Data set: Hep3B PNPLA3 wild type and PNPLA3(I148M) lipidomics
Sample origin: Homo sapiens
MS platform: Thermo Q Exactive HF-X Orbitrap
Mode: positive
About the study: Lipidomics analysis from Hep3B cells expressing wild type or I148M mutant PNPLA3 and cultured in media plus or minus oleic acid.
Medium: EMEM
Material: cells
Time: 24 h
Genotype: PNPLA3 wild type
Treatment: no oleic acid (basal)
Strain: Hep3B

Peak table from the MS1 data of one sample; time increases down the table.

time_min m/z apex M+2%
10.46 699.6034 8.8e5 -
10.46 684.6110 8.6e5 -
10.46 666.6021 7.3e5 -
10.46 386.3411 6.6e5 -
10.46 438.3784 6.1e5 -
10.46 800.5880 6.1e5 -
10.48 708.6091 1.6e6 -
10.48 884.6068 1.5e6 -
10.48 717.5697 1.1e6 -
10.48 599.5027 6.9e5 -
10.49 755.5570 3.7e6 -
10.49 690.5404 1.8e6 -
10.49 745.6554 1.3e6 -
10.49 911.5630 1.0e6 -
10.49 909.5435 9.6e5 -
10.49 852.5587 8.5e5 -
10.49 724.6046 7.2e5 -
10.49 647.6451 5.9e5 -
10.50 928.5905 2.7e6 -
10.50 790.5347 2.3e6 -
10.52 808.5083 6.1e5 -
10.55 740.5577 1.2e6 -
10.56 750.5641 3.4e6 -
10.56 611.5023 1.4e6 -
10.56 1500.0985 8.5e5 -
10.58 916.5893 3.9e6 -
10.58 873.5487 3.8e6 -
10.58 899.5643 1.2e6 -
10.58 1478.1122 1.2e6 66
10.58 1576.1143 1.2e6 -
10.59 748.5105 3.9e6 -
10.59 1459.1214 2.5e6 -
10.59 639.5326 2.4e6 -
10.59 1077.3393 1.9e6 -
10.59 1485.1334 1.9e6 -
10.59 1455.0893 1.8e6 -
10.59 1483.1174 1.2e6 -
10.59 1489.0952 7.8e5 -
10.61 1428.1225 3.0e6 47
10.61 722.5462 2.0e6 -
10.62 810.5281 7.0e6 -
10.62 709.0598 6.7e6 -
10.62 698.1519 6.4e6 -
10.62 685.5671 3.9e6 -
10.62 699.1426 3.1e6 -
10.62 710.0745 3.1e6 -
10.62 1433.1040 2.6e6 67
10.62 1469.1147 1.5e6 -
10.62 1065.8488 1.1e6 -
10.64 1445.1261 4.9e6 60
10.64 1460.1244 2.3e6 -
10.64 1467.0962 1.6e6 -
10.64 1444.1020 8.5e5 -
10.65 702.6517 2.9e6 -
10.65 756.5943 1.0e6 -
10.67 742.5613 6.4e6 -
10.67 569.5414 3.2e6 -
10.67 703.9173 2.4e6 -
10.67 1532.1195 2.0e6 -
10.68 518.4927 7.6e6 -
10.68 812.5429 6.0e6 -
10.68 536.5037 5.6e6 -
10.68 1548.1212 2.9e6 81
10.68 563.5038 1.6e6 -
10.68 703.4398 1.5e6 -
10.68 1536.0958 1.4e6 -
10.68 703.2511 1.3e6 -
10.70 376.3950 4.1e6 -
10.70 668.6172 1.7e6 -
10.70 806.1287 1.0e6 -
10.70 365.3044 7.7e5 -
10.71 1409.1033 4.7e6 56
10.71 661.5279 3.8e6 -
10.71 908.6159 3.8e6 -
10.71 776.5801 3.5e6 -
10.71 201.6382 2.2e6 -
10.71 201.6437 2.1e6 -
10.71 201.8893 1.4e6 -
10.71 201.8943 1.3e6 -
10.73 1562.1131 3.0e6 -
10.73 1589.1329 2.3e6 -
10.73 836.5980 2.1e6 -
10.73 274.2736 1.9e6 -
10.73 851.6094 1.8e6 -
10.73 850.6033 1.8e6 -
10.73 1576.1289 1.6e6 -
10.74 665.6548 4.7e6 -
10.74 813.3032 3.3e6 -
10.74 799.9159 2.8e6 -
10.74 814.3205 1.9e6 -
10.74 800.9082 1.4e6 -
10.74 302.7916 1.2e6 -
10.76 1638.1455 6.8e6 54
10.76 844.5266 4.5e6 -
10.76 1534.0924 1.5e6 -
10.76 1476.0998 1.5e6 -
10.77 854.5659 7.6e6 -
10.77 858.5984 5.0e6 -
10.77 745.4980 3.1e6 -
10.77 1462.0817 2.5e6 -
10.77 1436.0620 1.8e6 -
10.77 702.0738 1.8e6 -
10.77 713.0724 1.8e6 -
10.77 750.5745 1.3e6 -
10.79 712.0550 4.3e6 -
10.79 701.0833 4.3e6 -
10.79 760.6279 3.4e6 -
10.79 798.5280 1.6e6 -
10.79 1444.1778 1.6e6 -
10.79 1487.0777 1.5e6 -
10.80 1424.0648 1.9e6 -
10.80 706.1768 1.7e6 -
10.80 707.8849 1.3e6 -
10.82 737.6389 3.4e6 -
10.82 739.6110 1.2e6 -
10.83 744.4951 6.3e6 -
10.83 706.6310 3.6e6 -
10.83 707.5976 3.5e6 -
10.83 712.5449 1.7e6 -
10.84 1488.0983 4.8e6 -
10.84 722.5532 2.0e6 -
10.84 1492.0351 1.3e6 -
10.86 1596.0985 4.3e6 42
10.86 1570.0823 3.6e6 -
10.87 786.5020 5.8e6 -
10.87 770.5076 2.7e6 -
10.89 1546.0828 2.0e6 -
10.89 1566.1351 1.9e6 -
10.90 682.5601 6.8e6 -
10.90 683.5655 4.9e6 -
10.90 878.5730 4.9e6 -
10.90 601.5194 4.6e6 -
10.90 520.5087 4.1e6 -
10.92 214.3884 4.1e6 -
10.92 732.4095 3.0e6 -
10.92 824.5420 1.2e6 -
10.93 820.5852 6.5e6 -
10.93 887.5611 2.3e6 -
10.93 733.9190 1.8e6 -
10.95 732.6519 6.9e6 -
10.95 664.4916 3.9e6 -
10.95 628.5383 2.6e6 -
10.95 906.5955 1.5e6 -
10.96 214.3914 1.7e6 -
10.98 727.7818 4.1e6 -
10.98 739.3994 3.8e6 -
10.98 790.4513 3.2e6 -
10.98 1464.9933 1.7e6 -
10.99 627.5333 4.4e6 -
10.99 812.5187 2.6e6 -
11.00 1489.1007 3.1e6 -
11.02 904.5885 7.0e6 -
11.02 732.4319 3.2e6 -
11.02 678.5428 3.0e6 -
11.02 1644.1132 2.8e6 -
11.02 1494.1268 1.8e6 -
11.03 911.5643 5.9e6 -
11.03 732.2025 2.5e6 -
11.05 884.6149 4.5e6 -
11.05 1693.1249 2.0e6 -
11.05 302.7918 2.0e6 -
11.05 760.6158 1.5e6 -
11.06 214.3847 4.4e6 -
11.06 1643.1100 3.4e6 -
11.06 752.4944 1.7e6 -
11.09 758.5038 4.2e6 -
11.09 885.6197 3.2e6 -
11.11 776.2060 5.2e6 -
11.11 789.0114 5.2e6 -
11.11 752.5229 4.0e6 -
11.11 777.1981 2.6e6 -
11.11 764.7136 1.8e6 -
11.14 782.9647 2.4e6 -
11.14 1571.0975 1.6e6 -
11.14 704.5206 1.4e6 -
11.15 214.3876 4.7e6 -
11.15 1544.1439 1.6e6 -
11.15 1647.1340 1.3e6 -
11.16 1449.0724 4.7e6 -
11.18 1422.0514 6.8e6 46
11.18 1595.1094 3.5e6 -
11.19 801.9061 2.9e6 -
11.21 862.5580 3.8e6 -
11.21 732.1933 2.4e6 -
11.21 1644.1183 1.8e6 -
11.21 202.1426 1.3e6 -
11.22 863.5617 7.4e6 -
11.22 1448.0671 5.9e6 -
11.22 1569.0919 3.5e6 -
11.22 1616.1592 2.8e6 -
11.22 830.5673 2.8e6 -
11.22 1619.1055 2.7e6 -
11.22 1476.0889 2.1e6 -
11.22 858.5259 1.7e6 -
11.22 202.1472 1.4e6 -
11.24 1430.0205 1.9e6 -
11.25 1522.0832 6.8e6 -
11.25 1594.0980 2.2e6 -
11.25 1552.0535 2.1e6 74
11.27 1576.0512 7.0e6 60
